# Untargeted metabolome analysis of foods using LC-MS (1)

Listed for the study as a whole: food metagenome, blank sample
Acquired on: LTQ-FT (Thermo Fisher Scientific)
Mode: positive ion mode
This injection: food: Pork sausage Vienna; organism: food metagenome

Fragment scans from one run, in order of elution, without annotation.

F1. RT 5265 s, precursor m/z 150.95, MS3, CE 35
68.8396 7
80.9388 17
82.9897 4
92.7834 60
95.0971 62
106.9446 13
109.0437 22
122.8443 7
132.9966 100

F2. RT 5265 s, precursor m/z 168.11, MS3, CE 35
68.7796 11
81.0824 16
81.9359 5
95.3366 5
100.0668 8
109.0779 35
111.9145 20
122.9783 100
126.1351 11
133.3186 21
150.0343 14
150.9991 56

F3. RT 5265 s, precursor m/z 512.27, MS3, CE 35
279.3098 7
305.0869 11
345.2009 9
364.1063 7
381.4758 4
383.3194 16
385.3671 6
390.0749 14
399.3013 43
427.2554 100
429.3529 6
466.5709 4
484.3432 39
494.3579 29

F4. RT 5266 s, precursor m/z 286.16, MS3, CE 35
201.0670 100

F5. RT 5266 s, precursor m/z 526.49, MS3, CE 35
177.2650 5
181.0904 100
199.2929 7
219.7713 19
241.2234 23
259.5919 5
269.3517 14
329.3897 24
393.7657 18
439.4227 40
467.2509 4
484.4472 19

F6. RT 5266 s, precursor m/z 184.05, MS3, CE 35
59.9555 42
86.0535 100
125.4476 29

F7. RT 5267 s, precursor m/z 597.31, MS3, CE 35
201.0469 6
227.0497 7
286.2490 29
312.1681 24
390.2820 7
427.2066 8
484.3421 9
512.2283 100

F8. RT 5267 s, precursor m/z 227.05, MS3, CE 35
169.0616 35
197.1139 53
199.1266 100
209.0735 4

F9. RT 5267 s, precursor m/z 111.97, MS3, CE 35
68.9002 100
83.8716 23

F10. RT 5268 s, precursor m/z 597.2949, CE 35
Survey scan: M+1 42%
227.1573 10
286.2136 28
312.1741 28
390.3075 5
399.2102 5
427.1625 11
484.3018 14
512.2322 100

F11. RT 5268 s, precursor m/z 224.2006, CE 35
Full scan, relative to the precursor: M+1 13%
68.9920 8
73.9673 5
79.0059 4
81.0155 11
90.9421 10
92.9680 9
94.9913 25
104.9086 7
107.1100 8
108.9996 24
122.9839 16
128.0683 4
132.9853 26
151.0351 100
154.0478 14
168.1290 65
182.1041 6
182.8707 5

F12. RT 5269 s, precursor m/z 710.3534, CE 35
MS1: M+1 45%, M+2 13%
597.2260 100

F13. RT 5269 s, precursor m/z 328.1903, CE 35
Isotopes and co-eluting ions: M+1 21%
229.1292 100
310.2935 6

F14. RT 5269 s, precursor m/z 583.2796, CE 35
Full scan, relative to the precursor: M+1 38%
227.0986 9
272.1843 15
286.2404 13
298.1677 21
299.2347 7
312.2645 13
376.3486 5
399.2354 6
427.1199 18
428.1971 8
435.3774 6
470.2692 14
471.3191 5
484.3358 9
498.2440 100
499.2126 38
512.2535 65
513.2775 23

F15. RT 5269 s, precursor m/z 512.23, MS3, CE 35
305.2349 5
319.8740 4
383.2506 9
385.2314 7
390.2057 25
399.2075 36
409.2911 7
427.2536 100
468.1877 5
484.3352 46
494.3463 19

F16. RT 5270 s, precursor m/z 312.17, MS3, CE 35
164.0531 4
227.1046 100

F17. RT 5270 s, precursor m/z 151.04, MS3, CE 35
55.1087 11
66.9085 9
79.0829 6
95.0057 100
104.8876 14
106.7737 39
108.9271 48
122.9484 54
133.0512 52

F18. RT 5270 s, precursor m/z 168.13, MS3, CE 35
54.9535 18
67.0353 5
68.8975 28
81.0465 15
83.0139 6
84.0008 10
92.8288 10
95.2118 10
98.1228 6
100.0482 10
107.0281 6
108.9395 64
112.0086 19
122.0518 10
123.0853 100
151.1210 88

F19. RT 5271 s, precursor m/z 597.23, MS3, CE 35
201.1163 10
227.0025 8
286.2607 52
312.1715 64
324.1009 4
369.4346 5
398.9377 4
427.1257 20
484.4791 7
512.2407 100

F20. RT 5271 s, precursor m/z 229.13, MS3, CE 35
135.1041 6
149.0375 5
161.0476 88
171.0549 8
173.0590 16
187.0753 30
199.1479 100

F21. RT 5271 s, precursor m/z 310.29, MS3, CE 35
115.0575 26
129.1651 50
140.1205 17
155.9427 31
157.0577 29
225.0036 39
268.4112 54
282.2750 100
292.3676 27

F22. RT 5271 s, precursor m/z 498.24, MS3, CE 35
186.6952 11
226.9205 7
248.9157 7
279.0999 27
304.9265 8
322.2805 11
329.2738 9
345.4224 10
381.3156 8
383.2163 17
384.7981 8
399.2537 36
409.2347 17
427.1487 100
427.9351 8
429.1445 9
470.3637 73
480.3360 20

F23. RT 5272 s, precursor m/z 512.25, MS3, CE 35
277.0440 30
279.2117 20
305.1804 20
324.4399 7
345.3998 5
365.1265 11
390.4561 10
399.3259 69
408.9027 25
410.4928 23
427.2324 100
429.1926 26
444.3425 11
484.2140 91

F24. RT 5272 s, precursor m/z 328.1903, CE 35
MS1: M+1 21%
229.1432 100

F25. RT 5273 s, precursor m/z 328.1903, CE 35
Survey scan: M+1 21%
229.1103 100

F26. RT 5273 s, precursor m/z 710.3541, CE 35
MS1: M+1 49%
597.2215 100

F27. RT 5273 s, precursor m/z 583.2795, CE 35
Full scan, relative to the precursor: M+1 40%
227.0269 5
272.1338 14
286.1872 12
298.2331 14
312.2799 9
376.2749 5
427.1424 12
470.2861 13
484.3129 7
498.2524 100
499.2727 31
512.2137 58
513.2679 18

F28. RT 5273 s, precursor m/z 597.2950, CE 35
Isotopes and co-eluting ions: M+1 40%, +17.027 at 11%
201.0045 10
227.0894 17
286.1736 59
287.1803 11
312.1854 55
313.2146 10
390.2300 7
399.2418 4
427.1843 15
428.1938 5
468.4207 4
484.3125 16
485.4039 5
494.3087 4
512.2104 100
513.2781 29

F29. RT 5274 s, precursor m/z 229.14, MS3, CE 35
134.9851 6
149.0452 4
161.0462 100
171.1313 7
173.0294 9
187.0530 33
199.1128 97

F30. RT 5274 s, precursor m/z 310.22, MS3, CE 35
130.2230 23
214.8510 37
224.8805 16
227.9962 64
253.8663 13
268.2915 22
281.3869 52
282.4539 58
291.2207 25
292.2692 100

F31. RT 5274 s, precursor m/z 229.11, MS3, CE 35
135.0747 5
157.1196 5
161.0545 100
171.0493 8
173.0036 16
187.1028 33
199.0552 100

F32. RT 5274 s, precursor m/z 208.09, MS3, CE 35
71.9120 16
109.1244 17
112.1304 5
116.0422 23
134.9492 100

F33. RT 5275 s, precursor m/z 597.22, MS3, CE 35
201.0581 11
227.0698 13
286.2486 59
312.1472 51
390.3177 5
427.1919 8
484.2596 11
512.2548 100

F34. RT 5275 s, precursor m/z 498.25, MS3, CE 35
227.0544 4
261.1097 4
279.1304 11
298.2180 4
305.2319 15
333.1979 4
342.8699 6
371.2323 6
376.3395 17
383.1065 4
399.2491 36
409.2570 4
411.3178 4
427.2405 100
428.2906 10
456.3815 6
470.3275 67
480.3328 22

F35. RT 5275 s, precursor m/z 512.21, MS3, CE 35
279.2538 11
280.0109 19
293.0865 5
305.0236 24
336.3672 7
338.3577 5
381.3368 5
383.2079 6
390.4372 27
399.3414 37
400.1612 4
409.3966 4
411.3566 6
427.2347 100
468.3771 4
470.2252 8
484.3980 99
494.3672 13

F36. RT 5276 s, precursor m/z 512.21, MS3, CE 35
255.9899 9
277.2134 14
279.2001 12
305.3521 5
362.4889 5
364.2809 9
369.2943 11
371.2907 16
373.1500 6
390.2734 21
397.1652 6
399.2063 92
427.2916 100
429.2023 8
468.5119 18
484.3873 75
485.2872 5
494.3405 25

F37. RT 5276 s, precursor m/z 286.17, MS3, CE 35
200.9929 100

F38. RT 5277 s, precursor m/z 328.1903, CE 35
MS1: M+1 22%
229.1152 100

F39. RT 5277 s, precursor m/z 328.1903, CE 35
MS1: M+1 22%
229.0772 100

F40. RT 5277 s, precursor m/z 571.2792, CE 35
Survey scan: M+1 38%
201.1048 15
286.2654 93
312.3083 6
401.2336 13
458.2520 23
486.2326 100

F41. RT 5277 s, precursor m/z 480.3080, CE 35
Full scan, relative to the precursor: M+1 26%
339.3389 49
419.2133 8
462.2218 100

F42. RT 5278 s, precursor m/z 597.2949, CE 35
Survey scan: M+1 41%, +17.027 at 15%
201.0246 13
227.0357 27
286.1779 100
287.2026 12
312.1993 85
313.2091 17
399.2699 4
427.1500 11
470.3641 7
484.3754 12
485.2955 4
512.2092 79
513.2908 21

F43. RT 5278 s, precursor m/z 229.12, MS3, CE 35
135.0018 7
161.0461 100
171.0860 5
172.9965 13
186.9925 30
199.1267 87

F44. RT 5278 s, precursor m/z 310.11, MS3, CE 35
176.6275 70
225.1796 60
281.2269 100

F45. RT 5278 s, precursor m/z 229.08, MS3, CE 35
134.9737 7
149.0166 6
161.0559 95
171.1126 9
173.0268 18
187.0772 33
199.0463 100

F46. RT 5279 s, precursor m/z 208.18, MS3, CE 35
74.2167 23
108.9344 30
134.9123 100

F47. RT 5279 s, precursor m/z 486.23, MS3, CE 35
184.9392 5
199.1457 4
201.0477 6
207.2691 6
251.0557 4
286.1666 15
336.2405 14
343.2307 7
345.3228 11
357.2233 10
359.2563 10
364.1738 7
373.2104 34
401.1928 100
438.2873 6
458.2736 72
468.3174 5

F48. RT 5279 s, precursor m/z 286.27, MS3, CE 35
201.0615 100

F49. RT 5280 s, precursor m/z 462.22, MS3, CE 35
154.9053 8
247.3633 11
265.2435 25
308.4983 22
419.1192 100
444.2155 9

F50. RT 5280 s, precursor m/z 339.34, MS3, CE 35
96.9848 19
108.9196 16
114.5226 10
121.1293 20
122.9287 14
125.0249 30
148.9623 37
151.1547 19
159.1875 21
165.0692 27
177.1290 15
191.4273 28
215.0181 11
247.3379 91
262.8466 35
265.3333 100
285.4547 19
321.2856 10

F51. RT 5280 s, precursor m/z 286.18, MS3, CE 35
201.0226 100

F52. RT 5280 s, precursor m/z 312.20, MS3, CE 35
111.9594 5
227.1223 100

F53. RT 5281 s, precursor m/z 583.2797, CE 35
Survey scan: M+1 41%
227.1185 6
272.1868 11
286.1071 11
298.1580 17
312.2118 6
427.2056 9
470.3273 11
498.2568 100
512.3171 45

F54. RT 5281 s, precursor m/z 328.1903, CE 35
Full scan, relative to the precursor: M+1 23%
229.1573 100

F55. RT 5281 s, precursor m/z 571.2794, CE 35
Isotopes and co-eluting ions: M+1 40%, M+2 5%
201.0145 20
286.1784 100
312.2997 10
401.2493 10
458.2745 15
486.2928 80

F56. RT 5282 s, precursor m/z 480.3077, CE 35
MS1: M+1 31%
339.3144 64
419.2415 6
462.2279 100

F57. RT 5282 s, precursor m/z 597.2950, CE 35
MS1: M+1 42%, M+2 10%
201.1017 13
227.0003 29
286.1694 79
287.1963 16
312.1681 100
313.1583 18
427.2551 4
512.2027 28
513.3831 12

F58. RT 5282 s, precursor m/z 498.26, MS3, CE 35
249.1391 4
267.0467 6
270.1375 4
279.0894 7
305.1617 14
322.2058 8
371.0824 4
376.2211 18
381.1751 4
385.3341 8
399.2743 26
409.2393 5
427.1772 100
454.3701 8
470.3274 67
480.3008 25

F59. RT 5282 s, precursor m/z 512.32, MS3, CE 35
265.4903 5
276.9852 7
293.5367 6
298.2298 4
305.2617 15
333.1990 5
343.2809 4
344.4095 5
364.3455 8
390.4249 8
399.3037 37
427.2423 100
468.3154 14
484.2574 67
494.2926 17

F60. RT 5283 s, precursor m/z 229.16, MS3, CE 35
134.9812 10
148.9740 7
161.0688 100
171.0900 11
173.0790 12
187.1793 36
199.0625 99

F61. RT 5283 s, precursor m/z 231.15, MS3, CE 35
135.9285 20
143.0158 16
161.2657 53
162.1097 41
163.2036 100
185.4996 29
187.9724 18
189.0945 56
201.0694 94

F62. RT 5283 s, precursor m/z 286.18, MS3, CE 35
200.9650 100

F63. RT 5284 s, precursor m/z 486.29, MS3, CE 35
175.1080 6
200.8677 5
259.9269 5
279.0544 6
331.2054 5
345.3264 13
355.3922 7
359.1597 8
364.3150 10
373.2132 41
383.1630 6
401.2751 81
442.1925 6
458.2290 100
468.2729 16

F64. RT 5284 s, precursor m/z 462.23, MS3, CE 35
126.3549 6
154.9830 4
247.4572 12
265.1454 14
279.0734 7
308.3435 15
339.3080 4
419.1910 100
433.1046 6
444.4122 5

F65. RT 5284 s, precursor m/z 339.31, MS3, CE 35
96.9318 11
110.9141 9
121.0379 26
135.0998 7
147.2240 10
149.1701 16
151.1094 8
163.0851 12
181.0198 10
191.2888 15
201.2071 9
209.2045 15
223.1176 6
247.3148 48
261.1910 6
265.3482 100
275.5367 7
321.4576 18

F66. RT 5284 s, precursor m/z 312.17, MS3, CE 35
112.0382 5
227.0277 100

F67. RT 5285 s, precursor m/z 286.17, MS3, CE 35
200.9972 100

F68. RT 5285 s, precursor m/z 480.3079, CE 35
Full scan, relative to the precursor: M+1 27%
339.3583 58
419.2339 6
462.2409 100

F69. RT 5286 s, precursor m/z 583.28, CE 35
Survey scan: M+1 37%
227.1601 5
272.2058 12
286.1494 11
298.1698 22
312.2184 8
427.2565 10
470.3453 12
498.2285 100
512.3322 47

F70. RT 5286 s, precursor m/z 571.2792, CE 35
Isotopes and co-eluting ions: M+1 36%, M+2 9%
200.9926 14
286.1524 100
287.1963 19
312.1647 7
401.1819 10
458.2682 14
459.3553 5
486.2467 69
487.2483 26

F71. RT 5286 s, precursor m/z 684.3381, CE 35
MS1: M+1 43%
286.1942 5
571.2226 100

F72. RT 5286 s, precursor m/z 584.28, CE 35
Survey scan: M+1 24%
227.0809 6
272.0902 12
286.2148 8
298.1838 14
312.2549 9
427.2364 12
470.2478 14
484.1938 4
498.2438 100
499.2819 32
512.2195 55
513.3030 18

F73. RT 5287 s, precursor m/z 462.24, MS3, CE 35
265.2505 26
308.3757 17
339.5681 5
362.9574 7
419.1529 100
444.6187 7

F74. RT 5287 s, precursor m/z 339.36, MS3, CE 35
98.5283 25
109.1672 14
121.1128 100
135.1719 31
138.9980 17
149.1119 15
163.2661 17
167.1836 17
179.2801 22
194.8940 12
207.1833 20
209.1019 36
213.3283 13
219.2101 36
247.2315 24
263.4741 19
265.4111 59
321.3799 24
